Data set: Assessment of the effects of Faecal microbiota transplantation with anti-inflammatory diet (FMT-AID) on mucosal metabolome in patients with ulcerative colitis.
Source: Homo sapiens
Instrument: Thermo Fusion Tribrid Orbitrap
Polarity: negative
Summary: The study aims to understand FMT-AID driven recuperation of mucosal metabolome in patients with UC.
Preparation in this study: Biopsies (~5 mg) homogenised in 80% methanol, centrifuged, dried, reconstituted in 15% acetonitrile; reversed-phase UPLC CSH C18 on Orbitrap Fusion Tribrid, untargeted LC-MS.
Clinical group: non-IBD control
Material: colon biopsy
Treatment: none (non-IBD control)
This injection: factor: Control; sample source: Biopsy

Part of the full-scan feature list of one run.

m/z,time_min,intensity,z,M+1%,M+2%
361.1731,4.25,6.4e3,-,-,-
238.9318,4.25,5.8e3,-,-,-
90.9938,4.27,4.4e4,-,-,-
486.2209,4.27,2.2e4,-,-,-
265.1196,4.27,8.4e3,-,-,-
113.0606,4.27,8.3e3,-,-,-
196.0615,4.27,7.6e3,-,-,-
174.9603,4.27,7.3e3,-,-,-
201.1132,4.27,7.2e3,-,-,-
150.0262,4.27,7.1e3,-,-,-
159.9390,4.30,9.4e4,-,-,-
114.9339,4.30,6.6e4,-,-,-
277.0865,4.30,4.0e4,-,-,-
91.0129,4.30,3.7e4,-,-,-
105.0170,4.30,3.2e4,-,-,-
279.0988,4.30,2.7e4,-,-,-
158.9409,4.30,2.3e4,-,-,-
426.0224,4.30,1.9e4,-,-,-
261.0552,4.30,1.4e4,-,-,-
354.1059,4.30,9.6e3,-,-,-
206.9677,4.30,8.9e3,-,-,-
284.9913,4.30,8.5e3,-,-,-
112.0515,4.30,8.3e3,-,-,-
536.8228,4.30,6.5e3,-,-,-
355.1248,4.34,9.1e4,-,-,-
245.1144,4.34,4.7e4,-,-,-
161.9356,4.34,4.3e4,-,-,-
372.1149,4.34,3.9e4,-,-,-
345.0960,4.34,3.6e4,-,-,-
351.0560,4.34,3.3e4,-,-,-
633.0871,4.34,2.7e4,-,-,-
337.0444,4.34,1.6e4,-,-,-
426.0690,4.34,1.5e4,-,-,-
309.1193,4.34,1.3e4,-,-,-
360.0717,4.34,1.2e4,-,-,-
428.9437,4.34,1.0e4,-,-,-
299.0539,4.34,9.0e3,-,-,-
381.0360,4.34,8.4e3,-,-,-
165.0417,4.36,7.5e4,-,-,-
354.9998,4.36,6.4e4,-,-,-
300.0467,4.36,5.1e4,-,-,-
428.0679,4.36,4.2e4,-,-,-
312.0026,4.36,3.4e4,-,-,-
422.9873,4.36,2.2e4,-,-,-
112.9990,4.36,2.2e4,-,-,-
431.0760,4.36,1.9e4,-,-,-
360.9564,4.36,1.9e4,-,-,-
249.0494,4.36,1.9e4,-,-,-
368.0342,4.36,1.8e4,-,-,-
263.9971,4.36,1.8e4,-,-,-
480.0298,4.36,1.7e4,-,-,-
542.0608,4.36,1.6e4,-,-,-
115.0206,4.36,1.3e4,-,-,-
460.1076,4.36,1.3e4,-,-,-
213.1245,4.36,1.3e4,-,-,-
180.0666,4.36,8.0e3,-,-,-
173.0088,4.36,7.5e3,-,-,-
200.0565,4.36,6.9e3,-,-,-
237.9166,4.36,6.7e3,-,-,-
389.0686,4.36,6.5e3,-,-,-
474.0733,4.39,7.6e4,1,22,-
362.0173,4.39,6.0e4,1,13,-
91.0123,4.39,3.3e4,-,-,-
138.9874,4.39,2.8e4,-,-,-
238.9129,4.39,2.6e4,-,-,-
404.9822,4.39,2.4e4,-,-,-
310.0022,4.39,2.1e4,-,-,-
376.9817,4.39,2.1e4,-,-,-
154.9748,4.39,1.8e4,-,-,-
358.9767,4.39,1.7e4,-,-,-
318.0101,4.39,1.4e4,-,-,-
313.9980,4.39,1.4e4,-,-,-
265.0045,4.39,1.4e4,-,-,-
158.0458,4.39,1.3e4,-,-,-
423.9879,4.39,1.3e4,-,-,-
162.9336,4.39,1.2e4,-,-,-
351.0053,4.39,1.1e4,-,-,-
197.0586,4.39,9.5e3,-,-,-
161.0262,4.39,7.9e3,-,-,-
154.9186,4.39,6.6e3,-,-,-
587.1261,4.42,8.6e4,1,22,-
399.1510,4.42,5.2e4,1,15,-
497.1021,4.42,5.2e4,1,15,-
430.0047,4.42,2.8e4,-,-,-
416.1412,4.42,2.6e4,-,-,-
192.0336,4.42,2.6e4,-,-,-
300.1817,4.42,2.1e4,-,-,-
389.1222,4.42,2.1e4,-,-,-
497.9921,4.42,1.4e4,-,-,-
472.9696,4.42,1.0e4,-,-,-
112.9876,4.42,1.0e4,-,-,-
184.9930,4.42,8.7e3,-,-,-
173.0455,4.42,7.8e3,-,-,-
519.0840,4.42,7.6e3,-,-,-
137.9911,4.42,7.6e3,-,-,-
91.0012,4.45,2.8e4,-,-,-
244.1304,4.45,2.3e4,-,-,-
296.1003,4.45,1.6e4,-,-,-
173.5386,4.45,1.4e4,-,-,-
303.0836,4.45,6.8e3,-,-,-
127.0035,4.45,5.7e3,-,-,-
422.0262,4.48,7.4e4,-,-,-
217.1194,4.48,4.8e4,-,-,-
306.1383,4.48,3.4e4,-,-,-
395.0071,4.48,3.0e4,-,-,-
298.0699,4.48,2.6e4,-,-,-
265.0832,4.48,2.0e4,-,-,-
490.9823,4.48,1.3e4,-,-,-
258.0055,4.48,1.3e4,-,-,-
142.9248,4.48,1.3e4,-,-,-
162.9336,4.48,1.1e4,-,-,-
497.5689,4.48,8.9e3,-,-,-
118.9267,4.51,3.9e4,-,-,-
366.1308,4.51,3.4e4,-,-,-
91.0016,4.51,3.2e4,-,-,-
112.0402,4.51,2.8e4,-,-,-
667.0926,4.51,2.1e4,-,-,-
476.0934,4.51,1.4e4,-,-,-
470.2259,4.51,1.0e4,-,-,-
114.0559,4.51,7.9e3,-,-,-
160.0695,4.51,7.8e3,-,-,-
188.8876,4.51,6.6e3,-,-,-
248.9096,4.51,6.1e3,-,-,-
304.0789,4.54,2.1e4,-,-,-
402.1997,4.54,1.4e4,-,-,-
302.1183,4.54,1.1e4,-,-,-
241.8922,4.54,8.3e3,-,-,-
135.9019,4.54,7.7e3,-,-,-
651.0976,4.57,8.5e4,1,20,-
287.0887,4.57,7.6e4,-,-,-
294.0846,4.57,3.0e4,-,-,-
241.0832,4.57,2.2e4,-,-,-
277.0598,4.57,2.0e4,-,-,-
104.0207,4.57,1.5e4,-,-,-
167.0349,4.57,8.9e3,-,-,-
277.8769,4.57,8.1e3,-,-,-
248.0779,4.57,7.8e3,-,-,-
248.9189,4.57,7.3e3,-,-,-
218.9635,4.57,7.1e3,-,-,-
166.9432,4.57,6.8e3,-,-,-
183.0662,4.57,6.5e3,-,-,-
164.0352,4.60,3.5e4,-,-,-
301.1520,4.60,3.0e4,-,-,-
257.9138,4.60,2.8e4,-,-,-
359.8526,4.60,1.3e4,-,-,-
160.9391,4.60,1.2e4,-,-,-
673.0796,4.60,1.1e4,-,-,-
443.8656,4.60,9.4e3,-,-,-
199.0976,4.60,9.2e3,-,-,-
325.9014,4.60,6.8e3,-,-,-
380.0156,4.60,5.3e3,-,-,-
326.1247,4.63,3.6e4,-,-,-
205.0718,4.63,2.5e4,-,-,-
414.2724,4.63,1.1e4,-,-,-
113.0606,4.63,8.9e3,-,-,-
283.9135,4.63,8.1e3,-,-,-
286.9085,4.63,7.0e3,-,-,-
162.9397,4.63,6.8e3,-,-,-
389.0690,4.63,6.3e3,-,-,-
162.9823,4.63,6.1e3,-,-,-
199.0014,4.63,5.8e3,-,-,-
100.9257,4.63,5.6e3,-,-,-
595.1424,4.66,3.4e4,-,-,-
246.8866,4.66,2.5e4,-,-,-
447.1923,4.66,2.2e4,-,-,-
293.1145,4.66,1.9e4,-,-,-
244.0286,4.66,1.7e4,-,-,-
258.1461,4.66,1.5e4,-,-,-
299.0635,4.66,1.4e4,-,-,-
125.0243,4.66,1.3e4,-,-,-
369.8611,4.66,9.9e3,-,-,-
112.0039,4.66,9.2e3,-,-,-
221.0820,4.66,8.4e3,-,-,-
388.1728,4.66,7.2e3,-,-,-
231.8713,4.66,6.9e3,-,-,-
536.8229,4.66,6.8e3,-,-,-
246.9366,4.66,6.7e3,-,-,-
154.9186,4.66,6.7e3,-,-,-
390.8744,4.66,6.5e3,-,-,-
186.9295,4.69,5.3e4,-,-,-
611.1362,4.69,1.6e4,-,-,-
269.1120,4.69,1.5e4,-,-,-
449.5884,4.69,1.4e4,-,-,-
316.1516,4.69,1.2e4,-,-,-
174.9605,4.69,7.7e3,-,-,-
213.8877,4.69,7.4e3,-,-,-
233.9309,4.72,3.2e4,-,-,-
225.0882,4.72,3.0e4,-,-,-
314.1724,4.72,2.2e4,-,-,-
588.0754,4.72,1.1e4,-,-,-
376.0666,4.72,9.3e3,-,-,-
403.8787,4.72,7.5e3,-,-,-
288.1568,4.72,7.4e3,-,-,-
90.9082,4.72,5.6e3,-,-,-
267.0737,4.75,4.7e4,-,-,-
309.1092,4.75,3.5e4,-,-,-
154.9749,4.75,1.7e4,-,-,-
255.0964,4.75,1.5e4,-,-,-
89.0336,4.75,1.4e4,-,-,-
279.1352,4.75,1.1e4,-,-,-
143.9330,4.75,9.0e3,-,-,-
490.8174,4.75,8.5e3,-,-,-
640.1025,4.75,7.6e3,-,-,-
488.1777,4.75,7.0e3,-,-,-
204.9566,4.75,6.9e3,-,-,-
310.8706,4.75,6.0e3,-,-,-
649.0818,4.75,5.9e3,-,-,-
428.9586,4.75,5.1e3,-,-,-
248.9001,4.78,3.9e4,-,-,-
304.5262,4.78,2.2e4,-,-,-
231.1351,4.78,1.8e4,-,-,-
151.0226,4.78,1.7e4,-,-,-
187.0612,4.78,1.4e4,-,-,-
579.0275,4.78,1.4e4,-,-,-
185.0431,4.78,1.1e4,-,-,-
423.0019,4.78,1.0e4,-,-,-
359.8712,4.78,8.6e3,-,-,-
96.9704,4.78,7.3e3,-,-,-
150.0262,4.78,6.8e3,-,-,-
330.8993,4.78,5.9e3,-,-,-
197.0585,4.78,5.8e3,-,-,-
297.9009,4.78,5.4e3,-,-,-
221.0932,4.81,6.3e4,-,-,-
403.1448,4.81,1.9e4,-,-,-
245.0967,4.81,8.1e3,-,-,-
325.5372,4.81,7.2e3,-,-,-
201.9062,4.81,6.6e3,-,-,-
156.0665,4.84,1.9e4,-,-,-
153.0192,4.84,1.6e4,-,-,-
352.8538,4.84,1.2e4,-,-,-
182.0458,4.84,8.1e3,-,-,-
195.9891,4.84,7.5e3,-,-,-
137.0355,4.84,6.7e3,-,-,-
150.9828,4.84,6.6e3,-,-,-
289.9346,4.84,5.5e3,-,-,-
300.1818,4.87,2.8e4,-,-,-
549.0879,4.87,2.7e4,-,-,-
368.1693,4.87,2.6e4,-,-,-
162.9337,4.87,1.4e4,-,-,-
208.9342,4.87,9.0e3,-,-,-
237.9078,4.87,8.5e3,-,-,-
202.0722,4.87,8.0e3,-,-,-
610.0596,4.87,7.8e3,-,-,-
228.9967,4.87,5.0e3,-,-,-
259.1301,4.90,6.5e4,1,14,-
345.1782,4.90,3.9e4,-,-,-
245.1144,4.90,3.9e4,-,-,-
90.9938,4.90,3.4e4,-,-,-
352.1039,4.90,2.0e4,-,-,-
404.0155,4.90,1.8e4,-,-,-
387.0254,4.90,1.7e4,-,-,-
227.1038,4.90,1.5e4,-,-,-
209.9269,4.90,1.3e4,-,-,-
464.2503,4.93,5.2e4,-,-,-
318.0288,4.93,2.7e4,-,-,-
316.0711,4.93,2.3e4,-,-,-
88.0403,4.93,2.2e4,-,-,-
277.1196,4.93,2.1e4,-,-,-
354.0785,4.93,1.7e4,-,-,-
254.0802,4.93,1.4e4,-,-,-
221.0103,4.93,7.3e3,-,-,-
212.0012,4.93,6.8e3,-,-,-
153.0556,4.93,6.6e3,-,-,-
275.0887,4.96,3.3e4,-,-,-
376.0864,4.96,1.1e4,-,-,-
112.9876,4.96,1.0e4,-,-,-
437.8486,4.96,8.4e3,-,-,-
316.1516,4.96,6.8e3,-,-,-
426.5611,4.96,6.8e3,-,-,-
550.0913,4.96,6.3e3,-,-,-
187.9418,4.96,6.1e3,-,-,-
417.1242,4.99,2.8e4,-,-,-
353.8961,4.99,2.3e4,-,-,-
486.2572,4.99,1.8e4,-,-,-
438.0747,4.99,1.5e4,-,-,-
161.0818,4.99,8.8e3,-,-,-
103.9201,4.99,6.2e3,-,-,-
244.1304,5.02,1.3e4,-,-,-
184.0615,5.02,1.0e4,-,-,-
190.9460,5.02,6.5e3,-,-,-
295.0760,5.05,4.4e4,-,-,-
91.0131,5.05,3.9e4,-,-,-
249.0705,5.05,1.2e4,-,-,-
197.9024,5.05,1.2e4,-,-,-
111.0450,5.05,6.5e3,-,-,-
208.0545,5.05,6.4e3,-,-,-
167.0349,5.05,6.1e3,-,-,-
142.9531,5.05,5.8e3,-,-,-
139.0148,5.05,5.8e3,-,-,-
347.0399,5.05,5.5e3,-,-,-
363.0543,5.05,5.5e3,-,-,-
248.0777,5.05,5.2e3,-,-,-
227.1402,5.08,4.4e4,-,-,-
275.8799,5.08,1.8e4,-,-,-
676.0928,5.08,1.1e4,-,-,-
238.9969,5.08,9.5e3,-,-,-
371.1937,5.08,9.3e3,-,-,-
174.9604,5.08,7.3e3,-,-,-
154.9961,5.08,7.2e3,-,-,-
452.9230,5.08,6.8e3,-,-,-
84.9905,5.08,6.8e3,-,-,-
154.9186,5.08,5.7e3,-,-,-
727.4002,5.11,8.9e4,1,40,-
289.8856,5.11,1.8e4,-,-,-
154.0509,5.11,1.7e4,-,-,-
375.8781,5.11,1.5e4,-,-,-
318.1131,5.11,1.4e4,-,-,-
749.3821,5.11,1.3e4,-,-,-
291.8838,5.11,1.3e4,-,-,-
232.9446,5.11,9.5e3,-,-,-
170.8332,5.11,6.7e3,-,-,-
91.0133,5.14,4.0e4,-,-,-
146.9232,5.14,3.5e4,-,-,-
415.2314,5.14,1.9e4,-,-,-
154.9749,5.14,1.4e4,-,-,-
335.1363,5.14,8.7e3,-,-,-
100.0038,5.14,8.5e3,-,-,-
164.8954,5.14,6.3e3,-,-,-
128.9594,5.16,1.8e4,-,-,-
322.9045,5.16,9.9e3,-,-,-
222.9502,5.16,9.3e3,-,-,-
315.1675,5.16,8.8e3,-,-,-
147.0662,5.16,8.4e3,-,-,-
183.0662,5.16,7.5e3,-,-,-
396.8914,5.16,6.0e3,-,-,-
294.9537,5.16,5.8e3,-,-,-
251.1039,5.19,5.3e4,-,-,-
176.0386,5.19,4.1e4,-,-,-
588.1102,5.19,2.8e4,-,-,-
332.1251,5.19,2.6e4,-,-,-
371.9011,5.19,2.5e4,-,-,-
961.3165,5.19,2.1e4,1,50,-
189.0768,5.19,1.9e4,-,-,-
278.1149,5.19,1.4e4,-,-,-
143.9353,5.19,7.3e3,-,-,-
121.9439,5.19,6.5e3,-,-,-
152.9957,5.19,6.0e3,-,-,-
365.8838,5.22,2.1e4,-,-,-
628.0704,5.22,1.8e4,-,-,-
482.2165,5.22,1.4e4,-,-,-
356.1443,5.22,1.2e4,-,-,-
373.1732,5.22,1.2e4,-,-,-
514.8935,5.22,1.1e4,-,-,-
148.9389,5.22,7.4e3,-,-,-
224.9993,5.22,5.6e3,-,-,-
382.1007,5.25,7.9e4,-,-,-
272.1617,5.25,3.2e4,-,-,-
185.0431,5.25,2.0e4,-,-,-
364.1531,5.25,1.9e4,-,-,-
282.0362,5.25,1.4e4,-,-,-
175.0611,5.25,1.2e4,-,-,-
236.9266,5.25,1.1e4,-,-,-
136.0403,5.25,1.0e4,-,-,-
300.9023,5.25,1.0e4,-,-,-
227.8945,5.25,9.7e3,-,-,-
199.0013,5.25,7.8e3,-,-,-
390.8744,5.25,7.3e3,-,-,-
254.9170,5.28,2.8e4,-,-,-
124.0402,5.28,2.0e4,-,-,-
316.1516,5.28,1.2e4,-,-,-
101.9407,5.28,1.1e4,-,-,-
116.9142,5.28,9.5e3,-,-,-
403.8787,5.28,7.9e3,-,-,-
221.0820,5.28,7.2e3,-,-,-
231.8713,5.28,6.7e3,-,-,-
130.9288,5.28,6.0e3,-,-,-
163.8973,5.28,5.0e3,-,-,-
221.0932,5.31,3.2e4,-,-,-
184.9159,5.31,3.1e4,-,-,-
139.0035,5.31,1.0e4,-,-,-
402.1996,5.31,7.0e3,-,-,-
237.0617,5.31,6.4e3,-,-,-
174.9299,5.31,5.9e3,-,-,-
167.0326,5.34,3.7e4,-,-,-
213.0381,5.34,2.6e4,-,-,-
235.0201,5.34,1.6e4,-,-,-
229.0031,5.34,1.6e4,-,-,-
83.0501,5.34,1.5e4,-,-,-
346.1622,5.34,1.4e4,-,-,-
260.1042,5.34,1.3e4,-,-,-
112.9832,5.34,7.8e3,-,-,-
90.7729,5.34,7.5e3,-,-,-
201.0769,5.34,7.1e3,-,-,-
168.9906,5.34,5.4e3,-,-,-
461.9982,5.37,1.5e4,-,-,-
229.1559,5.37,1.4e4,-,-,-
333.0407,5.40,9.4e4,-,-,-
401.0282,5.40,3.5e4,-,-,-
348.0051,5.40,3.3e4,-,-,-
394.0106,5.40,3.1e4,-,-,-
407.0452,5.40,2.1e4,-,-,-
89.0251,5.40,1.9e4,-,-,-
469.0156,5.40,1.9e4,-,-,-
235.1089,5.40,1.9e4,-,-,-
351.0134,5.40,1.6e4,-,-,-
89.0335,5.40,1.4e4,-,-,-
537.0031,5.40,9.9e3,-,-,-
116.9259,5.40,8.1e3,-,-,-
160.0695,5.40,7.0e3,-,-,-
137.9911,5.40,6.9e3,-,-,-
